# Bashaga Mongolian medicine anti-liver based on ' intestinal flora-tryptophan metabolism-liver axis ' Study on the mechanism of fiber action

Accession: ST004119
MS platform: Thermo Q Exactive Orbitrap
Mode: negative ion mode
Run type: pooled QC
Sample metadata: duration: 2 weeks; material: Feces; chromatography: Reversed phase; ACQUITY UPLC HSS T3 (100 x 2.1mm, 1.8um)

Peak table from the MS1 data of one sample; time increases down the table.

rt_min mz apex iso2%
1.26 259.0224 1.3e5 -
1.26 355.1182 1.3e5 -
1.26 272.0079 1.1e5 -
1.30 125.8720 4.9e5 -
1.30 306.9990 3.7e5 -
1.30 158.8457 3.7e5 -
1.30 127.8691 3.6e5 -
1.30 289.1406 3.6e5 -
1.30 157.8619 3.5e5 -
1.30 305.0643 2.8e5 -
1.30 253.0564 2.5e5 -
1.30 319.1148 2.3e5 -
1.30 333.0594 2.3e5 -
1.30 259.8161 2.2e5 -
1.30 334.1253 2.1e5 -
1.30 202.0825 1.8e5 -
1.30 157.0608 1.6e5 -
1.30 261.0727 1.3e5 -
1.30 213.0165 1.3e5 -
1.30 284.1253 1.1e5 -
1.30 390.1519 1.1e5 -
1.30 287.1362 9.6e4 -
1.30 258.0383 9.5e4 -
1.30 269.0879 8.3e4 -
1.33 231.0177 5.4e5 -
1.33 196.0278 5.1e5 -
1.33 235.9415 4.6e5 -
1.33 180.0327 4.6e5 -
1.33 122.8929 4.3e5 -
1.33 381.0861 3.9e5 -
1.33 202.0714 3.6e5 -
1.33 240.0180 3.1e5 -
1.33 270.9588 2.9e5 -
1.33 168.9803 2.9e5 -
1.33 232.0465 2.8e5 -
1.33 210.0072 2.7e5 -
1.33 205.0823 2.7e5 -
1.33 204.0870 2.7e5 -
1.33 313.9498 2.6e5 -
1.33 229.0464 2.5e5 -
1.33 321.9627 2.5e5 -
1.33 232.0936 2.5e5 -
1.33 381.1084 2.3e5 -
1.33 280.1036 2.3e5 -
1.33 222.8294 2.2e5 -
1.33 178.0713 2.2e5 -
1.33 245.9706 2.0e5 -
1.33 181.0709 2.0e5 -
1.33 276.9876 1.7e5 -
1.33 167.9963 1.6e5 -
1.33 321.1302 1.5e5 -
1.33 124.8900 1.5e5 -
1.33 242.0338 1.4e5 -
1.33 286.0600 1.4e5 -
1.33 260.1252 1.3e5 -
1.33 123.9007 1.2e5 -
1.33 244.1664 1.2e5 -
1.33 221.0233 1.2e5 -
1.33 288.9525 1.2e5 -
1.33 171.0054 1.1e5 -
1.33 200.0558 1.0e5 -
1.33 133.0131 1.0e5 -
1.33 212.0230 9.6e4 -
1.33 216.0984 9.6e4 -
1.33 114.0265 9.4e4 -
1.33 210.0436 9.3e4 -
1.33 214.0201 9.2e4 -
1.33 126.8798 8.7e4 -
1.33 191.0190 8.2e4 -
1.33 317.0549 8.0e4 -
1.33 185.8748 7.5e4 -
1.37 157.0132 5.0e5 -
1.37 187.0184 4.6e5 -
1.37 153.8675 3.8e5 -
1.37 138.9695 3.4e5 -
1.37 272.0543 3.1e5 -
1.37 199.0274 2.3e5 -
1.37 155.8645 2.2e5 -
1.37 412.0309 1.8e5 -
1.37 224.8265 1.7e5 -
1.37 286.9535 1.7e5 -
1.37 277.9730 1.6e5 -
1.37 195.0073 1.4e5 -
1.37 218.0665 1.2e5 -
1.37 238.9864 7.6e4 -
1.40 237.9334 4.0e5 -
1.40 201.9200 2.4e5 -
1.40 171.9455 1.8e5 -
1.40 323.9785 1.4e5 -
1.40 231.9675 1.4e5 -
1.43 173.0558 4.1e5 -
1.43 264.0725 4.1e5 -
1.43 132.8666 4.0e5 -
1.43 544.0731 4.0e5 -
1.43 382.9211 4.0e5 -
1.43 455.1018 3.8e5 -
1.43 457.1202 3.6e5 -
1.43 114.9328 3.5e5 -
1.43 344.9474 3.5e5 -
1.43 140.9852 3.5e5 -
1.43 429.9966 3.4e5 -
1.43 160.0605 3.4e5 -
1.43 237.0182 3.1e5 -
1.43 152.0012 3.0e5 -
1.43 180.9804 3.0e5 -
1.43 170.0450 2.6e5 -
1.43 284.0446 2.5e5 -
1.43 167.0010 2.5e5 -
1.43 125.0231 2.3e5 -
1.43 408.0242 2.3e5 -
1.43 290.0881 2.2e5 -
1.43 222.0073 2.2e5 -
1.43 246.1092 2.1e5 -
1.43 471.0766 2.1e5 -
1.43 443.0335 1.9e5 -
1.43 285.0286 1.9e5 -
1.43 355.0882 1.8e5 -
1.43 409.0963 1.6e5 -
1.43 126.9038 1.6e5 -
1.43 458.0237 1.5e5 -
1.43 260.0888 1.5e5 -
1.43 194.0122 1.4e5 -
1.43 136.8619 1.2e5 -
1.43 206.9962 1.1e5 -
1.43 320.0083 1.1e5 -
1.43 190.0714 1.0e5 -
1.47 237.0612 4.8e5 -
1.47 440.0259 4.6e5 -
1.47 327.0934 4.3e5 -
1.47 152.9853 4.3e5 -
1.47 323.0985 3.9e5 -
1.47 418.1122 3.7e5 -
1.47 267.0722 3.5e5 -
1.47 486.0324 3.1e5 -
1.47 169.0166 3.1e5 -
1.47 265.0564 2.9e5 -
1.47 701.1908 2.5e5 -
1.47 415.1093 2.4e5 -
1.47 142.0499 2.4e5 -
1.47 247.9623 2.4e5 -
1.47 462.0926 2.2e5 -
1.47 339.0937 2.1e5 -
1.47 325.0781 2.0e5 -
1.47 115.0388 2.0e5 -
1.47 211.0275 2.0e5 -
1.47 721.2015 1.9e5 -
1.47 236.0772 1.9e5 -
1.47 159.0765 1.8e5 -
1.47 110.9744 1.8e5 -
1.47 255.0179 1.8e5 -
1.47 315.0770 1.7e5 -
1.47 224.0229 1.7e5 -
1.47 500.0719 1.6e5 -
1.47 103.0387 1.6e5 -
1.47 129.0182 1.6e5 -
1.47 454.0051 1.6e5 -
1.47 253.0023 1.6e5 -
1.47 204.0508 1.5e5 -
1.47 100.0391 1.4e5 -
1.47 233.0663 1.4e5 -
1.47 379.1360 1.3e5 -
1.47 254.0339 1.2e5 -
1.47 309.0831 1.1e5 -
1.47 201.0874 1.1e5 -
1.47 173.0084 9.7e4 -
1.47 345.0498 8.7e4 -
1.47 262.0932 8.4e4 -
1.47 155.0339 7.6e4 -
1.47 305.1355 6.8e4 -
1.47 429.0341 6.7e4 -
1.47 457.0166 6.4e4 -
1.47 268.0497 6.4e4 -
1.50 383.1196 5.2e5 -
1.50 489.1464 4.6e5 -
1.50 274.1046 4.4e5 -
1.50 301.1041 4.1e5 -
1.50 282.0290 4.1e5 -
1.50 238.1293 3.9e5 -
1.50 105.0181 3.2e5 -
1.50 210.0878 2.6e5 -
1.50 203.0667 2.5e5 -
1.50 200.0670 2.4e5 -
1.50 827.2667 2.3e5 -
1.50 187.1081 2.3e5 -
1.50 173.0923 2.1e5 -
1.50 251.0772 2.1e5 -
1.50 344.0835 1.9e5 -
1.50 236.0232 1.9e5 -
1.50 262.0569 1.9e5 -
1.50 164.9854 1.9e5 -
1.50 299.0984 1.9e5 -
1.50 606.0742 1.8e5 -
1.50 191.0554 1.6e5 -
1.50 174.0763 1.6e5 -
1.50 100.9323 1.6e5 -
1.50 382.1358 1.6e5 -
1.50 219.0506 1.5e5 -
1.50 565.0476 1.4e5 -
1.50 189.0622 1.4e5 -
1.50 223.1084 1.3e5 -
